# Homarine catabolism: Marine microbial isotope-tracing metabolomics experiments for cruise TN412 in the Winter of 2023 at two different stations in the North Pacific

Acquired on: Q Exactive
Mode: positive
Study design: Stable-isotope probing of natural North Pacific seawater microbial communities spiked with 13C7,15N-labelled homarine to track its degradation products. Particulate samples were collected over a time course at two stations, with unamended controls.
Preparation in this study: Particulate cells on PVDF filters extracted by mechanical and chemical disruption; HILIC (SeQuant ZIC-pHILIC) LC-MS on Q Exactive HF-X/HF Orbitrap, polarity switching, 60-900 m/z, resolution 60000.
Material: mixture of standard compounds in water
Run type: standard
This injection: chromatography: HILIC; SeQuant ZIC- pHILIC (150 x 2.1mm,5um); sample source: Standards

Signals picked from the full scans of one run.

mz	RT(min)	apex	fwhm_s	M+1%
86.061	14.22	1.2e5	305	-
94.546	14.22	1.1e5	25	-
122.072	14.22	1.1e5	4	-
143.082	14.22	9.8e4	4	-
117.066	14.22	9.3e4	4	-
422.036	14.22	8.5e4	13	-
149.082	14.22	8.4e4	5	-
87.092	14.22	8.3e4	4	-
151.098	14.22	8.2e4	6	-
112.051	14.22	8.1e4	4	-
136.087	14.22	8.1e4	3	-
102.067	14.22	8.1e4	3	-
162.076	14.22	7.9e4	4	-
99.067	14.22	7.4e4	5	-
85.077	14.22	7.0e4	7	-
150.078	14.22	6.7e4	5	-
69.045	14.22	6.7e4	6	-
132.102	14.22	6.5e4	4	-
114.067	14.22	6.4e4	6	-
111.092	14.22	6.3e4	4	-
176.093	14.22	6.0e4	5	-
100.040	14.22	5.8e4	5	-
154.098	14.22	5.8e4	3	-
165.114	14.22	5.6e4	4	-
167.093	14.22	5.6e4	3	-
194.104	14.22	5.6e4	3	-
138.066	14.22	5.5e4	5	-
89.072	14.22	5.3e4	13	-
128.082	14.22	5.1e4	6	-
141.114	14.22	5.0e4	6	-
100.087	14.22	5.0e4	3	-
103.051	14.22	5.0e4	6	-
115.087	14.22	4.7e4	5	-
116.082	14.22	4.5e4	5	-
129.066	14.22	4.5e4	5	-
103.087	14.22	4.3e4	6	-
153.077	14.22	4.2e4	6	-
195.088	14.22	4.0e4	11	-
108.056	14.22	3.7e4	5	-
96.056	14.22	3.6e4	12	-
127.087	14.22	3.5e4	8	-
91.051	14.22	3.3e4	31	-
71.061	14.22	3.3e4	4	-
101.035	14.22	2.9e4	52	-
83.039	14.22	2.8e4	9	-
130.086	14.22	2.7e4	49	-
109.076	14.22	2.7e4	26	-
219.990	14.22	2.7e4	13	-
197.995	14.24	3.7e4	33	-
567.063	14.24	2.9e4	11	-
126.041	14.25	8.8e4	208	-
241.019	14.27	1.2e5	109	-
589.031	14.27	1.1e5	12	36
414.981	14.27	4.6e4	89	-
140.997	14.28	6.7e4	134	-
112.062	14.30	5.3e4	13	-
282.030	14.30	2.7e4	18	-
542.940	14.30	2.5e4	12	-
196.961	14.31	2.8e4	60	-
190.957	14.33	1.2e5	126	-
233.981	14.33	4.6e4	81	-
116.017	14.33	2.7e4	46	-
254.999	14.34	2.8e4	30	-
498.951	14.34	2.8e4	32	-
102.092	14.37	1.4e5	29	-
217.006	14.37	2.8e4	27	-
324.077	14.39	2.8e4	53	-
131.118	14.39	2.5e4	100	-
113.110	14.40	7.5e4	18	-
101.028	14.40	2.4e4	10	-
73.533	14.42	5.1e4	80	-
496.918	14.44	4.1e4	44	-
192.954	14.44	3.4e4	80	-
95.050	14.45	1.6e5	15	-
216.006	14.45	6.9e4	44	-
212.938	14.45	4.1e4	22	-
304.249	14.45	3.1e4	37	-
98.978	14.45	3.0e4	13	-
178.123	14.45	2.6e4	73	-
141.091	14.45	2.6e4	12	-
116.989	14.47	4.5e4	30	-
76.076	14.47	3.1e4	26	-
104.908	14.47	2.8e4	24	-
182.078	14.48	2.7e4	54	-
415.982	14.48	2.6e4	9	-
427.062	14.50	5.1e4	14	34
226.180	14.50	3.1e4	39	-
126.092	14.50	2.7e4	59	-
647.885	14.50	2.4e4	11	-
93.070	14.51	6.6e4	198	-
216.096	14.51	6.1e4	44	-
152.057	14.51	6.1e4	13	-
77.039	14.51	5.2e4	6	-
396.971	14.51	3.8e4	74	-
91.030	14.51	3.2e4	18	-
229.950	14.51	3.2e4	12	-
101.035	14.51	2.4e4	14	-
232.984	14.53	4.7e4	44	-
365.069	14.54	5.4e4	10	-
272.099	14.54	2.5e4	24	-
278.064	14.56	7.7e4	15	-
101.028	14.56	3.0e4	10	-
96.056	14.56	2.7e4	41	-
98.985	14.57	1.1e5	16	-
261.037	14.57	7.6e4	14	-
207.006	14.57	4.2e4	14	-
170.027	14.57	2.4e4	27	-
324.033	14.59	6.1e4	12	-
105.104	14.59	2.5e4	20	-
243.027	14.61	4.8e4	12	-
60.058	14.61	4.7e4	30	-
127.039	14.62	9.7e4	14	-
113.109	14.62	5.6e4	5	-
80.050	14.64	1.4e5	13	-
225.016	14.64	6.3e4	12	-
348.942	14.64	4.6e4	13	-
91.030	14.64	4.2e4	41	-
319.115	14.64	3.2e4	22	-
372.545	14.65	1.2e5	17	-
571.000	14.65	7.3e4	18	-
251.958	14.65	7.2e4	12	-
77.039	14.65	5.0e4	31	-
253.954	14.65	3.5e4	18	-
267.936	14.65	3.0e4	9	-
332.965	14.67	7.6e4	12	37
113.110	14.67	7.4e4	8	-
271.966	14.67	3.9e4	10	-
112.051	14.67	3.5e4	23	-
508.004	14.67	2.6e4	15	-
80.050	14.68	1.7e5	22	-
308.962	14.68	6.1e4	9	-
229.013	14.68	4.2e4	7	-
60.058	14.68	4.2e4	4	-
415.913	14.68	2.4e4	6	-
744.084	14.70	2.2e5	20	-
269.969	14.70	7.2e4	12	-
376.955	14.70	6.5e4	10	38
82.066	14.70	5.4e4	32	-
283.051	14.70	5.0e4	28	-
373.047	14.70	4.1e4	15	-
331.931	14.70	3.9e4	9	-
766.052	14.70	3.5e4	19	-
114.559	14.70	2.5e4	35	-
124.087	14.71	1.8e5	106	-
102.067	14.71	7.1e4	5	-
85.077	14.71	5.3e4	10	-
156.077	14.71	3.4e4	7	-
311.065	14.71	3.3e4	28	-
127.087	14.71	2.5e4	31	-
112.087	14.73	1.7e5	4	-
110.072	14.73	1.4e5	4	-
97.077	14.73	1.4e5	4	-
126.066	14.73	1.2e5	4	-
101.071	14.73	1.0e5	5	-
122.072	14.73	9.4e4	4	-
140.082	14.73	8.4e4	6	-
137.082	14.73	8.2e4	5	-
117.066	14.73	7.4e4	4	-
123.067	14.73	6.7e4	5	-
112.051	14.73	5.0e4	4	-
150.078	14.73	4.7e4	8	-
138.066	14.73	4.6e4	6	-
195.088	14.73	4.0e4	7	-
103.087	14.73	3.5e4	10	-
117.103	14.73	3.2e4	11	-
153.077	14.73	2.8e4	6	-
101.108	14.73	2.7e4	8	-
166.098	14.73	2.6e4	89	-
290.269	14.73	2.5e4	86	-
529.973	14.74	8.8e4	20	-
383.530	14.74	5.3e4	6	-
353.280	14.74	3.8e4	16	-
745.086	14.76	5.7e4	18	-
368.115	14.76	3.7e4	20	-
184.057	14.76	2.7e4	96	-
89.060	14.76	2.7e4	17	-
79.042	14.76	2.5e4	18	-
369.135	14.78	3.2e4	11	-
94.066	14.79	7.5e4	30	-
396.971	14.81	3.8e4	10	-
273.163	14.82	4.0e4	17	-
141.091	14.82	2.4e4	21	-
75.056	14.84	2.4e5	7	-
282.030	14.84	3.0e4	6	-
101.028	14.85	3.1e4	32	-
502.914	14.85	2.5e4	31	-
95.050	14.87	1.4e5	17	-
340.081	14.87	4.3e4	6	-
172.946	14.87	4.1e4	14	-
60.058	14.87	3.9e4	14	-
191.957	14.87	3.1e4	97	-
196.961	14.87	2.6e4	11	-
217.006	14.90	2.8e4	7	-
184.029	14.93	3.9e4	9	-
207.073	14.93	2.5e4	4	-
253.965	14.95	2.8e4	27	-
343.296	14.95	2.5e4	14	-
214.972	14.96	2.9e4	18	-
370.991	14.99	2.4e4	14	-
72.045	15.01	2.5e4	46	-
